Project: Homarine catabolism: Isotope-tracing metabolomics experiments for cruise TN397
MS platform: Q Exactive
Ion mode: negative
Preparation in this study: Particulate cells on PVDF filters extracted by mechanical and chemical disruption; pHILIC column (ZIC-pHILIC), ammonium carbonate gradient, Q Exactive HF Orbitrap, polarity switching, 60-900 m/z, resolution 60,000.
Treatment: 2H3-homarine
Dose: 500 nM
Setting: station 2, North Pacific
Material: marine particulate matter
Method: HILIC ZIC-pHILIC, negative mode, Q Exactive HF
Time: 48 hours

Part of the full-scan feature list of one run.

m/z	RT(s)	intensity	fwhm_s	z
94.9795	5	1.6e7	3	-
80.9641	5	7.8e6	4	-
86.0237	5	3.0e6	3	-
98.0237	5	2.6e6	3	-
116.9276	5	1.9e6	3	-
75.0076	5	1.6e6	5	-
96.0080	5	1.3e6	3	-
125.0347	5	1.2e6	3	-
87.0077	5	1.1e6	5	-
72.0080	5	9.9e5	4	-
71.0127	5	8.3e5	4	-
83.0240	6	6.8e6	4	-
109.0397	6	5.3e6	5	-
68.0130	6	4.4e6	3	-
65.0133	6	2.8e6	5	-
122.0350	6	2.2e6	3	-
82.0287	6	1.7e6	4	-
99.0189	6	1.3e6	4	-
65.9974	6	1.1e6	6	-
97.0397	6	1.1e6	4	-
111.0190	6	1.1e6	5	-
74.0236	6	1.0e6	4	-
90.0087	6	9.6e5	3	-
69.0083	6	9.5e5	4	-
131.0355	6	8.9e5	4	-
124.0507	6	8.1e5	3	-
163.0619	6	8.0e5	3	-
73.0158	6	7.4e5	4	-
111.0554	6	7.3e5	3	-
114.0187	6	6.8e5	4	-
100.0393	6	6.6e5	4	-
118.0401	6	6.5e5	10	-
136.9392	7	7.2e5	4	-
194.9272	8	3.2e6	5	-
96.9590	9	6.2e7	96	-
85.9985	9	3.8e6	13	-
98.9548	9	2.9e6	83	-
118.9411	9	2.1e6	20	-
98.9658	9	2.0e6	36	-
216.9093	9	8.4e5	18	-
107.0434	10	1.1e6	5	-
133.0511	10	7.9e5	12	-
61.9872	11	1.9e7	16	-
83.0240	18	3.4e6	21	-
120.0558	18	8.6e5	24	-
61.0167	20	1.3e6	5	-
61.9872	26	6.4e6	5	-
107.0353	29	3.2e6	28	-
82.0400	29	1.9e6	25	-
132.0558	29	1.6e6	31	1
145.0512	29	1.2e6	14	-
107.0434	29	1.2e6	14	-
118.9411	30	1.3e6	58	-
61.0166	31	1.1e6	5	-
80.9641	35	1.1e6	39	-
92.0243	37	8.7e5	5	-
61.9871	40	4.9e6	5	-
92.0243	41	8.0e5	5	-
61.9871	49	4.6e6	11	-
61.0167	58	1.1e6	5	-
80.9641	73	8.8e5	14	-
298.9434	75	7.6e5	6	-
61.0167	77	7.5e5	10	-
107.0434	79	9.5e5	32	-
83.0240	80	2.7e6	18	-
82.0399	80	1.6e6	34	1
92.0243	80	1.4e6	21	-
247.1705	80	7.5e5	9	1
293.1763	81	6.5e5	9	1
199.1701	82	1.1e6	8	1
223.0199	85	1.5e6	6	1
171.1385	85	9.0e5	8	1
209.0947	86	1.4e6	6	1
148.9518	87	6.6e5	6	-
80.9641	88	8.3e5	5	-
157.1227	89	2.9e6	7	1
212.0749	93	4.6e7	17	1
143.1069	93	1.1e6	8	1
80.9641	94	1.0e6	16	-
61.0007	94	7.0e5	30	-
106.0400	96	2.0e7	34	1
107.0353	96	4.5e6	5	-
91.0291	96	2.7e6	34	1
132.0558	96	1.9e6	6	-
120.0557	96	1.4e6	22	1
131.0354	96	1.4e6	5	-
145.0512	96	1.2e6	6	-
133.0510	96	1.2e6	6	1
105.0448	96	1.2e6	8	-
121.0510	96	1.1e6	6	-
118.0401	96	9.9e5	5	-
122.0350	96	9.4e5	5	-
148.0508	96	8.5e5	6	-
134.0351	96	8.4e5	5	-
130.0401	96	8.0e5	8	-
136.0508	96	7.9e5	15	-
163.0619	96	7.8e5	6	-
90.0087	96	6.8e5	5	-
157.0513	96	6.5e5	8	-
61.0168	97	1.1e6	5	-
207.0119	104	8.5e6	6	1
159.0840	109	1.5e6	8	1
61.0174	110	6.3e5	5	-
179.0379	113	1.2e6	6	1
81.0447	113	1.3e6	12	-
115.0754	113	1.0e6	6	1
66.0086	113	1.0e6	4	-
121.0510	113	8.7e5	16	-
61.0167	116	1.0e6	4	-
171.0116	117	8.3e5	5	1
61.9871	123	4.0e6	5	-
135.0443	123	1.0e6	5	-
91.0210	133	3.1e6	5	-
101.0597	134	9.3e5	5	-
109.0096	135	1.1e6	4	-
61.0166	135	9.3e5	7	-
150.0012	136	2.8e6	4	-
209.0454	136	1.6e6	4	-
107.0434	136	8.9e5	25	1
121.0285	137	4.5e6	4	-
82.0399	137	1.6e6	18	-
121.0510	137	1.0e6	15	-
66.0085	137	9.2e5	8	-
136.0508	137	8.4e5	18	-
148.0509	137	6.8e5	16	-
122.0350	137	6.5e5	5	-
178.0266	138	1.1e6	5	2
357.0622	138	6.6e5	4	1
98.9548	139	1.4e6	19	-
80.9641	140	9.3e5	16	-
194.9271	140	9.0e5	12	-
80.9641	156	8.6e5	7	-
61.9871	159	3.9e6	25	-
82.0399	159	1.3e6	14	-
107.0434	164	7.6e5	21	-
91.0291	172	1.9e6	18	-
66.0086	172	9.7e5	4	-
122.0350	172	6.8e5	11	-
61.0167	173	8.8e5	6	-
80.9640	174	1.1e6	25	-
133.9908	181	9.5e5	25	1
82.0399	184	1.6e6	38	-
107.0434	184	8.2e5	18	-
61.0166	189	7.3e5	5	-
107.0434	200	7.6e5	17	-
61.0166	201	1.0e6	5	-
61.0173	202	7.7e5	3	-
82.0399	206	1.7e6	17	-
80.9641	208	1.1e6	56	-
82.9530	220	9.1e5	10	-
61.0167	226	1.1e6	5	-
61.9871	229	4.5e6	69	-
106.0400	230	2.0e7	36	1
107.0353	230	6.8e6	4	1
83.0240	230	6.0e6	5	1
109.0397	230	3.8e6	15	1
91.0291	230	3.1e6	35	1
82.0399	230	2.7e6	12	1
132.0558	230	2.2e6	12	1
121.0510	230	2.0e6	4	1
145.0512	230	1.7e6	13	1
120.0557	230	1.4e6	20	1
68.0130	230	1.2e6	13	-
136.0508	230	1.2e6	12	1
66.0086	230	1.1e6	5	-
131.0354	230	1.1e6	8	-
133.0511	230	1.1e6	24	1
134.0351	230	1.0e6	5	-
163.0619	230	1.0e6	5	1
124.0507	230	1.0e6	5	-
105.0448	230	9.9e5	36	-
148.0508	230	9.6e5	12	-
122.0350	230	9.2e5	5	-
118.0401	230	9.0e5	7	-
147.0668	230	8.9e5	15	-
123.0554	230	8.4e5	25	1
150.0665	230	8.2e5	7	1
95.0240	230	8.1e5	5	-
130.0401	230	7.9e5	35	1
135.0668	230	7.4e5	4	-
97.0397	230	6.9e5	4	-
92.0243	231	1.5e6	40	-
81.0447	231	1.2e6	22	1
111.0554	231	8.0e5	15	-
61.0167	246	7.8e5	5	-
105.0448	259	9.1e5	23	-
80.9640	264	9.2e5	36	-
71.0127	266	2.8e6	21	-
255.2332	269	6.9e5	393	-
126.9041	272	2.5e6	13	-
92.0243	275	1.4e6	30	-
107.0434	275	1.1e6	34	-
63.9914	276	1.7e6	8	-
61.0008	281	7.4e5	35	-
61.9613	281	1.2e6	8	-
61.9959	281	1.2e6	17	-
61.0167	282	8.7e5	16	-
61.9871	283	2.7e8	15	1
248.9734	283	2.8e7	471	1
209.9488	283	1.4e6	12	1
62.9842	283	1.3e6	16	-
71.0127	290	4.5e6	15	1
61.0166	296	1.0e6	5	-
81.0447	297	9.6e5	14	-
66.0086	297	9.4e5	5	-
80.9641	297	7.9e5	10	-
61.0174	298	6.7e5	7	-
82.0399	305	1.6e6	29	-
132.0558	306	1.3e6	30	-
164.0711	309	6.4e5	23	-
61.0166	310	8.4e5	8	-
134.0463	314	2.8e6	29	1
105.0448	316	8.6e5	40	-
80.9640	324	7.5e5	23	-
89.0233	325	6.2e6	59	1
135.9442	326	6.8e5	322	-
81.0447	335	7.2e5	37	-
91.0291	336	1.9e6	19	-
106.0400	340	2.6e7	5	1
107.0353	340	1.1e7	4	1
83.0240	340	6.5e6	5	1
109.0397	340	5.5e6	4	1
91.0291	340	4.7e6	4	1
82.0399	340	4.4e6	4	1
132.0558	340	3.8e6	4	1
121.0510	340	3.4e6	4	1
145.0511	340	3.0e6	4	1
120.0557	340	2.5e6	4	1
133.0510	340	2.2e6	4	1
134.0351	340	2.0e6	4	-
92.0243	340	1.9e6	18	1
131.0354	340	1.8e6	4	-
118.0401	340	1.8e6	4	1
136.0507	340	1.6e6	4	1
148.0508	340	1.6e6	4	-
105.0448	340	1.6e6	5	-
163.0618	340	1.6e6	4	1
66.0086	340	1.5e6	4	-
81.0447	340	1.5e6	4	-
124.0507	340	1.5e6	4	-
147.0668	340	1.4e6	4	-
123.0554	340	1.4e6	5	1
111.0553	340	1.3e6	4	-
68.0130	340	1.3e6	5	-
122.0350	340	1.3e6	4	-
130.0401	340	1.3e6	4	1
157.0513	340	1.3e6	4	-
171.0670	340	1.2e6	4	-
95.0240	340	1.1e6	4	-
150.0665	340	1.1e6	4	1
135.0667	340	1.1e6	4	-
175.0620	340	1.1e6	4	-
110.0349	340	1.1e6	4	-
90.0087	340	1.0e6	4	-
108.0557	340	9.6e5	4	-
159.0669	340	9.1e5	4	1
97.0396	340	9.0e5	5	-
138.0664	340	8.4e5	4	-
134.0714	340	7.4e5	4	-
162.0666	340	7.3e5	4	-
177.0777	340	7.2e5	4	-
108.0193	340	7.2e5	4	-
160.0622	340	7.2e5	4	-
82.0287	340	6.9e5	32	-
146.0715	340	6.7e5	4	-
173.0826	340	6.7e5	4	-
80.9641	342	7.7e5	11	-
107.0433	346	6.7e5	5	-
91.0291	350	2.0e6	18	-
61.0167	350	9.3e5	5	-
61.9871	351	6.6e6	14	-
107.0433	351	8.6e5	10	-
80.9640	352	1.2e6	10	-
81.0447	352	7.4e5	8	-
61.0174	353	6.3e5	6	-
81.0447	358	6.7e5	12	-
91.0290	362	1.3e6	4	-
91.0291	367	2.1e6	5	-
107.0433	367	9.3e5	5	-
65.0133	368	2.2e6	34	-
82.0399	368	2.0e6	10	-
82.0287	368	7.7e5	9	-
76.9869	368	6.8e5	4	-
91.0291	370	1.7e6	8	-
61.9871	374	5.2e6	4	-
76.9869	375	7.5e5	4	-
139.0584	377	1.5e6	23	1
61.0166	378	7.2e5	10	-
91.0291	379	1.6e6	5	-
61.0167	384	7.8e5	7	-
61.9871	392	7.3e6	9	-
107.0353	392	7.0e6	4	1
91.0291	392	3.2e6	8	1
132.0558	392	2.6e6	5	1
145.0512	392	2.1e6	4	1
121.0510	392	2.0e6	5	-
92.0243	392	1.8e6	6	1
120.0557	392	1.7e6	4	1
131.0354	392	1.5e6	4	1
133.0511	392	1.4e6	4	1
118.0401	392	1.3e6	4	1
134.0351	392	1.2e6	4	-
105.0448	392	1.2e6	5	-
122.0350	392	1.1e6	4	-
148.0508	392	1.1e6	5	1
136.0508	392	1.1e6	5	-
107.0434	392	1.1e6	7	1
130.0401	392	1.1e6	5	-
66.0085	392	9.8e5	5	-
81.0447	392	9.5e5	9	-
123.0554	392	9.4e5	5	1
163.0619	392	8.8e5	5	-
147.0668	392	8.7e5	5	-
171.0670	392	8.4e5	5	-
157.0513	392	7.9e5	5	1
90.0087	392	7.2e5	4	-
150.0665	392	7.2e5	6	-
135.0667	392	7.2e5	4	-
159.0669	392	7.0e5	5	-
175.0620	392	6.7e5	4	-
111.0190	393	6.9e5	23	1
61.0166	398	6.7e5	8	-
107.0353	403	9.7e6	4	1
61.9871	403	7.9e6	13	-
83.0239	403	7.2e6	4	1
109.0397	403	5.1e6	4	-
82.0399	403	4.4e6	4	1
91.0291	403	3.8e6	5	-
121.0510	403	2.9e6	4	1
145.0512	403	2.4e6	4	-
66.0086	403	1.6e6	4	-
92.0243	403	1.6e6	16	-
133.0511	403	1.6e6	4	-
131.0354	403	1.5e6	4	-
68.0130	403	1.5e6	5	-
134.0351	403	1.4e6	4	-
118.0401	403	1.4e6	4	-
81.0447	403	1.3e6	5	1
122.0350	403	1.3e6	4	-
124.0506	403	1.3e6	4	-
163.0619	403	1.2e6	4	1
105.0448	403	1.1e6	13	-
111.0554	403	1.1e6	4	-
147.0668	403	9.4e5	4	-
90.0087	403	9.1e5	4	-
108.0557	403	8.9e5	4	-
135.0667	403	8.8e5	4	-
97.0397	403	8.1e5	4	-
159.0670	403	7.3e5	4	-
175.0620	403	7.0e5	4	-
177.0776	403	6.4e5	4	-
61.9871	409	4.5e6	8	-
130.0864	416	6.9e5	7	-
61.9871	417	4.5e6	28	-
107.0353	417	2.6e6	9	-
91.0291	417	1.6e6	31	-
61.0166	418	9.0e5	5	-
124.9904	419	1.3e7	40	1
130.0864	420	1.1e6	15	1
80.9641	425	7.1e5	6	-
128.0344	426	4.9e6	18	1
109.0397	428	1.5e6	35	-
82.0399	428	1.0e6	36	-
80.9640	433	7.6e5	8	-
61.0166	436	6.9e5	14	-
80.9640	444	8.5e5	25	-
91.0291	450	1.1e6	16	-
109.0397	454	1.4e6	9	-
166.0537	460	2.5e6	453	-
61.9871	462	4.0e6	16	-
75.0076	463	1.7e6	13	-
107.0353	463	1.6e6	24	-
109.0397	463	1.4e6	14	-
91.0291	464	1.1e6	17	-
61.0166	467	7.4e5	11	-
80.9640	468	1.0e6	12	-
96.9687	470	8.6e5	5	-
178.0716	481	1.9e6	14	1
116.0707	481	1.2e6	13	1
96.9687	483	1.0e6	13	-
107.0353	487	3.5e6	4	-
132.0558	487	1.4e6	4	-
61.0167	487	1.3e6	15	-
145.0512	487	8.6e5	5	-
121.0510	487	8.5e5	4	-
131.0355	487	7.4e5	4	-
61.0175	488	8.7e5	9	-
61.0008	489	7.7e5	54	-
80.9157	491	5.4e7	34	-
78.9177	491	4.4e7	34	-
61.9952	491	8.6e6	558	-
62.9961	491	6.6e6	558	-
140.9184	491	4.1e6	38	-
142.9164	491	3.8e6	38	-
106.0400	496	1.1e7	4	1
107.0353	496	6.6e6	4	1
83.0239	496	5.1e6	4	-
61.9871	496	4.4e6	44	-
109.0397	496	3.5e6	4	-
82.0399	496	3.2e6	4	-
